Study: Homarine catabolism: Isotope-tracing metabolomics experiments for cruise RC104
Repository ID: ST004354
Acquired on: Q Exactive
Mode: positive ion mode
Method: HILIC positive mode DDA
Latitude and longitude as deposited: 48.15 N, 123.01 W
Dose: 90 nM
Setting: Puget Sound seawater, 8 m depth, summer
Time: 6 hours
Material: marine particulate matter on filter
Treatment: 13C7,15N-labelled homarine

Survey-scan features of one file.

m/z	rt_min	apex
112.0873	19.49	1.0e4
280.9113	19.49	7.0e3
201.1346	19.51	1.0e4
178.1227	19.51	7.7e3
254.9656	19.54	8.9e3
162.1277	19.54	7.0e3
264.9094	19.54	6.8e3
127.0980	19.56	3.5e4
88.0891	19.56	9.1e3
145.1084	19.56	8.5e3
98.9846	19.56	8.0e3
345.9418	19.56	7.8e3
244.1907	19.56	6.7e3
238.1148	19.56	6.6e3
130.0976	19.58	2.7e4
165.0641	19.58	1.4e4
176.1160	19.58	8.1e3
101.0795	19.58	7.9e3
75.0941	19.58	7.1e3
260.0013	19.58	6.9e3
95.0860	19.61	1.1e4
226.1801	19.61	9.1e3
188.9416	19.63	7.9e3
140.0168	19.63	7.7e3
241.9617	19.63	7.3e3
226.0215	19.63	6.6e3
129.1136	19.65	7.6e3
101.0350	19.65	7.2e3
176.1223	19.68	2.6e4
221.9868	19.68	8.5e3
122.9700	19.70	1.3e4
241.0188	19.70	7.0e3
219.1088	19.70	7.0e3
81.5212	19.73	7.2e3
88.0889	19.75	7.7e3
129.1024	19.75	7.2e3
158.1540	19.80	1.1e4
111.5411	19.80	7.5e3
333.0555	19.80	6.8e3
101.1078	19.82	6.9e3
143.1067	19.82	6.6e3
123.0490	19.84	8.8e3
201.9936	19.84	6.7e3
88.0888	19.87	9.2e3
180.9640	19.87	7.4e3
239.9849	19.89	8.8e3
222.0240	19.89	7.0e3
142.0863	19.89	6.6e3
390.9396	19.91	8.4e3
94.5461	19.96	3.5e4
284.9269	19.96	7.4e3
142.0480	19.98	6.7e3
199.1694	20.01	1.0e4
236.9533	20.01	8.3e3
226.1590	20.01	8.1e3
100.0510	20.01	7.8e3
258.9287	20.01	7.0e3
222.1124	20.01	6.7e3
110.0604	20.03	7.4e3
186.1853	20.06	9.1e3
255.9416	20.06	6.7e3
200.0422	20.10	9.0e3
286.2125	20.10	6.6e3
273.9396	20.17	9.6e3
277.9237	20.17	7.5e3
167.0128	20.17	7.2e3
243.2067	20.19	7.9e3
96.0241	20.19	7.1e3
142.9963	20.19	6.6e3
326.8837	20.24	9.1e3
390.9396	20.24	7.3e3
94.5461	20.29	3.4e4
150.0267	20.29	8.9e3
211.1078	20.29	8.6e3
285.2001	20.29	7.5e3
223.0965	20.31	1.8e4
207.0728	20.31	8.1e3
95.0401	20.31	7.6e3
88.0891	20.31	7.0e3
264.9337	20.31	7.0e3
319.9365	20.31	6.7e3
450.9070	20.33	8.7e3
73.0403	20.33	8.2e3
179.0638	20.36	6.7e3
73.0783	20.38	8.0e3
142.0481	20.38	7.3e3
221.9868	20.38	6.9e3
128.0708	20.38	6.7e3
434.9295	20.40	6.6e3
138.9689	20.42	1.2e4
102.0554	20.42	7.7e3
412.9474	20.42	7.6e3
229.0722	20.42	7.0e3
512.8949	20.42	6.6e3
232.1139	20.44	7.5e3
149.0598	20.44	7.2e3
134.0125	20.44	7.0e3
228.1052	20.44	6.7e3
105.0743	20.47	8.0e3
229.1991	20.47	7.3e3
